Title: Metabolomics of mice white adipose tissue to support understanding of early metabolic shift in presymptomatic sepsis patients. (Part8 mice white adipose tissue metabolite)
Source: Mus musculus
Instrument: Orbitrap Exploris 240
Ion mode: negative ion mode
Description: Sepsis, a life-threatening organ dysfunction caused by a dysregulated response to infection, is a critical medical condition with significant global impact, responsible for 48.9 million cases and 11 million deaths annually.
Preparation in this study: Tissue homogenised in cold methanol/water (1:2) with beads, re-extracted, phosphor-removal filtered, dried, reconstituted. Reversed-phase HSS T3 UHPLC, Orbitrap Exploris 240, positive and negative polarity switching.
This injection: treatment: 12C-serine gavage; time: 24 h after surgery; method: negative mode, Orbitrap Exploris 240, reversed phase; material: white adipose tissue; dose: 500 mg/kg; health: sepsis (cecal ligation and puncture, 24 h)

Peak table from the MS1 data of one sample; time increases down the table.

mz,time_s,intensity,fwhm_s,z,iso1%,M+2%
128.878,16,9.9e4,49,-,-,-
178.880,16,7.5e4,24,-,-,-
159.887,16,6.8e4,26,-,-,-
459.799,16,3.8e4,38,-,-,-
196.805,16,3.0e4,17,-,-,-
255.770,17,5.3e4,14,-,-,-
461.795,17,1.3e5,51,-,-,-
126.952,17,2.9e4,23,-,-,-
199.936,18,7.3e4,32,-,-,-
418.796,19,3.7e4,48,-,-,-
169.945,19,3.5e4,40,-,-,-
171.941,19,3.2e4,17,-,-,-
334.838,20,1.3e5,38,-,-,-
188.908,21,3.1e4,34,-,-,-
196.941,22,1.2e5,41,-,-,-
189.858,22,3.2e4,49,-,-,-
492.795,22,3.0e4,45,-,-,-
142.947,22,4.9e4,45,-,-,-
420.790,22,3.9e4,41,-,-,-
260.838,22,3.3e4,23,-,-,-
301.885,22,2.7e4,18,-,-,-
164.836,24,5.0e4,56,-,-,-
215.926,25,4.0e4,43,-,-,-
200.933,26,8.0e4,42,-,-,-
336.835,28,5.4e4,37,-,-,-
168.946,28,3.2e4,41,-,-,-
564.727,29,2.9e4,22,-,-,-
387.794,31,3.3e4,42,-,-,-
143.884,32,9.3e4,40,-,-,-
543.803,32,2.8e4,25,-,-,-
313.869,32,2.8e4,17,-,-,-
133.907,32,1.1e5,32,-,-,-
424.805,32,3.2e4,33,-,-,-
462.797,33,3.5e4,49,-,-,-
173.876,33,3.1e4,43,-,-,-
315.864,35,1.1e5,46,-,-,-
463.794,35,1.0e5,54,-,-,-
267.848,36,3.2e4,51,-,-,-
223.840,37,2.8e4,23,-,-,-
305.860,37,2.7e4,28,-,-,-
183.848,40,3.1e4,42,-,-,-
223.902,42,1.4e5,47,-,-,-
189.871,42,1.3e5,43,-,-,-
133.907,42,1.1e5,15,-,-,-
213.873,42,1.1e5,35,-,-,-
236.930,42,1.0e5,62,-,-,-
91.912,42,8.8e4,62,-,-,-
173.926,42,8.7e4,3,-,-,-
248.904,42,7.6e4,42,-,-,-
303.913,42,7.2e4,20,-,-,-
155.910,42,6.8e4,47,-,-,-
171.879,42,5.1e4,44,-,-,-
228.846,42,4.9e4,33,-,-,-
195.907,42,4.5e4,42,-,-,-
151.897,42,3.9e4,47,-,-,-
150.876,42,2.8e4,26,-,-,-
177.845,42,2.7e4,43,-,-,-
162.934,42,2.7e4,46,-,-,-
455.787,43,3.7e4,37,1,28,-
309.856,44,4.1e4,39,-,-,-
100.905,44,3.5e4,8,-,-,-
208.935,46,3.4e4,28,-,-,-
455.759,46,3.3e4,37,-,-,-
205.936,48,5.4e4,47,-,-,-
257.819,48,4.7e4,38,-,-,-
159.894,48,5.5e4,42,-,-,-
148.879,52,7.8e4,42,-,-,-
500.784,52,4.8e4,39,-,-,-
117.936,52,4.3e4,60,-,-,-
190.888,53,2.9e4,33,-,-,-
293.885,54,8.0e4,20,-,-,-
242.888,54,6.0e4,39,-,-,-
230.843,54,3.8e4,26,-,-,-
238.875,54,9.6e4,42,-,-,-
123.878,54,8.6e4,40,-,-,-
226.900,54,6.9e4,42,-,-,-
145.881,54,6.3e4,42,-,-,-
265.890,54,6.2e4,21,-,-,-
275.919,54,5.7e4,23,-,-,-
141.913,54,5.6e4,30,-,-,-
165.844,54,5.3e4,37,-,-,-
195.811,54,4.4e4,38,-,-,-
283.856,54,3.9e4,15,-,-,-
199.805,54,3.5e4,21,-,-,-
179.842,54,2.9e4,13,-,-,-
342.825,54,2.8e4,17,-,-,-
255.822,55,5.2e4,39,-,-,-
191.867,56,2.8e4,44,-,-,-
133.907,57,1.0e5,8,-,-,-
352.853,58,7.7e4,44,-,-,-
126.874,58,3.1e4,42,-,-,-
285.853,58,2.7e4,14,-,-,-
469.781,58,2.7e4,10,-,-,-
203.844,58,2.7e4,20,-,-,-
197.808,59,6.1e4,33,-,-,-
240.872,59,3.8e4,26,-,-,-
274.960,59,1.4e5,3,-,-,-
176.979,59,8.8e4,3,-,-,-
192.993,59,7.9e4,4,-,-,-
222.985,59,6.3e4,4,-,-,-
90.998,59,6.2e4,4,-,-,-
191.955,59,5.0e4,4,-,-,-
118.993,59,4.3e4,7,-,-,-
219.950,59,4.1e4,3,-,-,-
216.870,59,3.8e4,32,-,-,-
182.955,60,8.2e4,5,-,-,-
106.993,60,6.7e4,4,-,-,-
220.909,60,6.7e4,42,-,-,-
85.946,60,5.7e4,6,-,-,-
157.863,60,5.2e4,12,-,-,-
159.860,60,3.7e4,7,-,-,-
119.907,60,2.7e4,4,-,-,-
160.976,61,1.3e5,3,-,-,-
272.959,61,8.2e4,2,-,-,-
114.989,61,7.5e4,3,-,-,-
365.884,61,6.9e4,4,-,-,-
580.802,61,6.3e4,3,-,-,-
161.926,61,4.6e4,57,-,-,-
328.895,61,4.4e4,4,-,-,-
302.875,61,4.3e4,4,-,-,-
452.845,61,4.2e4,4,-,-,-
132.981,61,4.2e4,3,-,-,-
280.941,61,3.3e4,4,-,-,-
118.966,61,3.1e4,3,-,-,-
306.908,61,2.8e4,3,-,-,-
178.865,62,6.9e4,3,-,-,-
294.880,62,5.0e4,3,-,-,-
108.989,62,4.5e4,5,-,-,-
138.869,62,3.6e4,3,-,-,-
276.897,62,3.5e4,3,-,-,-
172.830,62,1.4e5,4,-,-,-
210.879,62,4.7e4,24,-,-,-
310.857,62,4.4e4,4,-,-,-
230.956,62,4.3e4,4,-,-,-
468.818,62,3.2e4,4,-,-,-
258.916,65,1.4e5,3,-,-,-
242.944,65,1.1e5,3,-,-,-
192.929,65,6.8e4,4,-,-,-
189.931,65,3.8e4,4,-,-,-
299.919,65,3.5e4,3,-,-,-
239.017,67,1.0e5,3,-,-,-
171.006,68,1.2e5,3,-,-,-
203.074,68,1.1e5,4,-,-,-
138.907,68,1.0e5,6,-,-,-
157.863,68,1.0e5,7,-,-,-
145.942,68,7.3e4,15,-,-,-
245.753,69,1.1e5,3,-,-,-
96.960,69,1.3e5,7,-,-,-
273.827,71,1.2e5,3,-,-,-
251.787,71,5.8e4,3,-,-,-
228.846,71,1.4e5,4,-,-,-
181.838,71,1.3e5,7,-,-,-
230.843,71,1.0e5,3,-,-,-
275.824,71,9.9e4,3,-,-,-
167.841,71,9.2e4,3,-,-,-
244.987,71,4.3e4,3,-,-,-
195.051,71,3.6e4,3,-,-,-
232.859,72,1.1e5,3,-,-,-
226.824,72,9.4e4,3,-,-,-
145.881,72,8.1e4,3,-,-,-
118.051,72,6.6e4,3,-,-,-
267.848,72,6.2e4,12,-,-,-
223.839,72,4.7e4,13,-,-,-
173.876,72,4.6e4,3,-,-,-
256.822,72,4.0e4,3,-,-,-
122.894,72,3.7e4,2,-,-,-
261.813,72,3.3e4,3,-,-,-
165.837,72,2.9e4,4,-,-,-
173.104,73,1.3e5,3,-,-,-
191.855,73,1.3e5,3,-,-,-
265.851,73,1.0e5,12,-,-,-
185.866,73,9.3e4,3,-,-,-
185.845,73,8.9e4,9,-,-,-
159.879,73,6.5e4,3,-,-,-
197.890,73,5.8e4,3,-,-,-
253.827,73,5.2e4,4,-,-,-
258.819,73,4.0e4,3,-,-,-
131.083,73,2.8e4,3,-,-,-
210.867,73,2.7e4,3,-,-,-
307.915,73,1.2e5,4,-,-,-
172.830,73,1.1e5,17,-,-,-
168.836,73,1.0e5,17,-,-,-
242.080,73,9.9e4,3,-,-,-
313.950,73,9.8e4,5,-,-,-
347.928,73,8.8e4,2,-,-,-
301.926,73,8.5e4,3,-,-,-
230.883,73,8.4e4,3,-,-,-
339.838,73,7.6e4,4,-,-,-
222.985,73,7.4e4,3,-,-,-
323.979,73,6.2e4,3,-,-,-
367.891,73,6.0e4,2,-,-,-
235.942,73,5.3e4,3,-,-,-
233.877,73,5.2e4,3,-,-,-
251.002,73,5.1e4,3,-,-,-
128.035,73,4.5e4,5,-,-,-
315.947,73,4.1e4,3,-,-,-
194.990,73,2.9e4,5,-,-,-
215.033,74,1.3e5,3,-,-,-
228.886,74,1.2e5,3,-,-,-
105.017,74,1.1e5,3,-,-,-
176.979,74,7.0e4,4,-,-,-
195.904,74,6.8e4,4,-,-,-
279.797,74,6.1e4,3,-,-,-
269.941,74,5.9e4,4,-,-,-
220.855,74,5.7e4,4,-,-,-
217.030,74,4.7e4,3,-,-,-
225.062,74,4.2e4,3,-,-,-
245.971,74,4.0e4,3,-,-,-
161.046,74,4.0e4,6,-,-,-
183.880,74,3.8e4,3,-,-,-
119.035,74,2.9e4,3,-,-,-
147.942,74,2.9e4,14,-,-,-
299.772,75,1.2e5,4,-,-,-
249.808,75,1.2e5,4,-,-,-
184.879,75,1.0e5,4,-,-,-
431.834,75,9.1e4,3,-,-,-
291.741,75,8.7e4,3,-,-,-
262.769,75,8.5e4,3,-,-,-
260.772,75,7.9e4,3,-,-,-
395.856,75,6.9e4,3,-,-,-
262.807,75,6.5e4,4,-,-,-
225.846,75,5.8e4,4,-,-,-
222.852,75,5.5e4,3,-,-,-
256.772,75,4.8e4,3,-,-,-
264.767,75,4.3e4,3,-,-,-
307.804,75,6.0e4,4,-,-,-
277.973,75,4.1e4,5,-,-,-
279.809,75,3.5e4,4,-,-,-
143.884,76,1.2e5,8,-,-,-
213.873,77,1.5e5,8,-,-,-
216.870,77,4.3e4,9,-,-,-
217.871,77,3.6e4,11,-,-,-
308.099,77,3.3e4,3,-,-,-
131.083,78,3.8e4,3,-,-,-
174.865,78,3.3e4,10,-,-,-
168.875,78,2.7e4,5,-,-,-
238.858,78,7.0e4,7,-,-,-
232.764,78,5.1e4,5,-,-,-
174.088,78,5.1e4,3,-,-,-
240.855,78,4.3e4,6,-,-,-
316.801,78,4.3e4,10,-,-,-
220.845,78,2.8e4,8,-,-,-
234.761,79,3.4e4,6,-,-,-
275.907,80,1.0e5,4,-,-,-
237.934,80,6.6e4,4,-,-,-
162.893,80,5.9e4,7,-,-,-
191.867,80,4.0e4,8,-,-,-
160.893,80,3.8e4,6,-,-,-
238.875,80,9.7e4,7,-,-,-
265.890,80,4.8e4,5,-,-,-
218.868,80,4.0e4,11,-,-,-
185.022,81,1.1e5,3,-,-,-
283.856,81,7.6e4,8,-,-,-
148.879,81,6.5e4,8,-,-,-
309.887,81,3.5e4,3,-,-,-
210.879,81,3.4e4,7,-,-,-
240.872,81,3.4e4,7,-,-,-
150.876,81,2.9e4,6,-,-,-
100.934,82,1.2e5,4,-,-,-
238.911,82,1.2e5,2,-,-,-
293.921,82,6.8e4,2,-,-,-
155.884,82,6.6e4,2,-,-,-
253.879,82,5.1e4,2,-,-,-
251.882,82,3.7e4,2,-,-,-
185.894,82,3.2e4,2,-,-,-
455.759,82,3.0e4,8,-,-,-
235.962,82,9.4e4,3,-,-,-
157.037,82,8.0e4,3,-,-,-
494.790,82,7.5e4,43,-,-,-
481.818,82,7.1e4,3,-,-,-
335.887,82,6.4e4,3,-,-,-
227.931,82,5.8e4,3,-,-,-
110.976,82,4.6e4,3,-,-,-
174.829,82,4.3e4,17,-,-,-
336.835,82,3.1e4,22,-,-,-
380.885,82,2.7e4,3,-,-,-
339.838,83,1.1e5,3,1,22,29
349.868,83,8.8e4,4,1,13,12
185.845,83,7.4e4,6,-,-,-
153.900,83,7.0e4,6,-,-,-
315.085,83,6.7e4,3,-,-,-
130.875,83,5.4e4,5,-,-,-
207.976,83,5.4e4,10,-,-,-
138.860,83,4.9e4,15,-,-,-
149.887,83,4.7e4,6,-,-,-
207.009,83,4.6e4,3,-,-,-
229.937,83,4.3e4,5,-,-,-
360.082,83,4.3e4,3,-,-,-
228.960,83,3.7e4,10,-,-,-
297.042,83,3.6e4,3,-,-,-
346.865,83,3.5e4,40,1,33,-
335.862,83,3.5e4,3,-,-,-
152.978,83,3.4e4,10,-,-,-
163.929,83,3.3e4,9,-,-,-
311.843,83,2.8e4,3,-,-,-
203.906,83,2.8e4,4,-,-,-
256.955,84,1.2e5,9,-,-,-
138.907,84,1.0e5,4,-,-,-
182.897,84,8.3e4,7,-,-,-
159.869,84,7.8e4,15,-,-,-
238.858,84,7.7e4,5,-,-,-
92.920,84,7.4e4,4,-,-,-
197.890,84,6.5e4,10,-,-,-
248.887,84,5.3e4,5,-,-,-
246.955,84,5.3e4,3,-,-,-
206.103,84,5.1e4,3,-,-,-
210.950,84,4.2e4,10,-,-,-
328.828,84,4.0e4,5,-,-,-
461.015,84,3.9e4,3,-,-,-
166.833,84,3.8e4,4,-,-,-
146.082,84,3.5e4,3,-,-,-
174.865,84,3.5e4,5,-,-,-
258.916,84,3.0e4,7,-,-,-
94.917,84,2.9e4,5,-,-,-
142.947,84,2.8e4,12,-,-,-
189.858,84,1.1e5,5,-,-,-
183.848,84,1.1e5,5,-,-,-
231.871,84,8.7e4,49,-,-,-
210.885,84,5.9e4,8,-,-,-
240.855,84,5.0e4,4,-,-,-
212.882,84,4.4e4,22,-,-,-
193.877,84,4.1e4,5,-,-,-
150.983,84,3.5e4,9,-,-,-
334.838,85,7.1e4,25,-,-,-
237.924,85,7.0e4,5,-,-,-
254.976,85,5.3e4,3,-,-,-
273.900,85,3.5e4,3,-,-,-
230.766,85,2.8e4,8,-,-,-
265.868,85,2.7e4,3,-,-,-
229.892,86,5.6e4,3,-,-,-
253.843,86,4.8e4,3,-,-,-
75.009,86,3.8e4,17,-,-,-
255.840,86,3.8e4,3,-,-,-
255.934,86,2.8e4,3,-,-,-
218.867,86,2.7e4,39,-,-,-
343.995,86,6.7e4,27,-,-,-
179.842,88,5.1e4,8,-,-,-
344.947,88,4.8e4,2,-,-,-
177.845,88,4.4e4,10,-,-,-
228.846,91,1.2e5,4,-,-,-
240.872,91,8.4e4,5,-,-,-
210.879,91,8.2e4,3,-,-,-
178.880,91,6.7e4,4,-,-,-
114.918,91,2.8e4,8,-,-,-
212.876,91,2.8e4,4,-,-,-
148.879,92,1.3e5,19,-,-,-
445.053,92,9.3e4,3,-,-,-
287.926,92,9.1e4,3,-,-,-
230.843,92,7.1e4,7,-,-,-
220.909,92,6.6e4,5,-,-,-
289.923,92,6.4e4,4,-,-,-
169.907,92,6.0e4,42,-,-,-
307.984,92,4.9e4,4,-,-,-
150.876,92,3.6e4,35,-,-,-
159.894,93,1.3e5,3,-,-,-
133.907,93,1.3e5,17,-,-,-
160.893,93,1.3e5,3,-,-,-
154.946,93,1.3e5,4,-,-,-
465.787,93,1.2e5,37,-,-,-
91.912,93,1.2e5,3,-,-,-
156.895,93,1.2e5,3,-,-,-
293.885,93,1.2e5,6,-,-,-
303.913,93,1.1e5,4,-,-,-
352.853,93,1.0e5,7,1,24,-
315.864,93,9.6e4,8,-,-,-
190.888,93,9.5e4,3,-,-,-
158.908,93,9.3e4,3,-,-,-
252.916,93,9.2e4,5,-,-,-
196.941,93,7.4e4,26,-,-,-
461.795,93,7.2e4,9,1,22,-
161.894,93,6.9e4,3,-,-,-
158.893,93,6.9e4,3,-,-,-
146.931,93,6.8e4,6,-,-,-
136.902,93,6.7e4,3,-,-,-
125.899,93,6.6e4,41,-,-,-
205.936,93,6.2e4,3,-,-,-
164.895,93,6.2e4,11,-,-,-
199.936,93,6.2e4,3,-,-,-
200.933,93,5.9e4,22,-,-,-
498.785,93,5.8e4,36,-,-,-
188.888,93,5.5e4,3,-,-,-
184.890,93,4.9e4,3,-,-,-
117.936,93,4.4e4,8,-,-,-
181.907,93,4.3e4,3,-,-,-
187.889,93,4.2e4,3,-,-,-
189.889,93,4.1e4,3,-,-,-
151.897,93,3.8e4,36,-,-,-
87.009,93,3.6e4,16,-,-,-
192.890,93,3.5e4,3,-,-,-
209.927,93,3.5e4,10,-,-,-
93.909,93,3.4e4,14,-,-,-
161.926,93,3.3e4,22,-,-,-
509.797,93,3.2e4,11,-,-,-
191.936,93,2.9e4,3,-,-,-
169.945,93,2.8e4,16,-,-,-
208.934,93,2.6e4,8,-,-,-
511.793,93,1.2e5,38,1,29,-
335.942,93,1.1e5,3,-,-,-
344.866,93,1.0e5,36,-,-,-
98.907,93,6.1e4,15,-,-,-
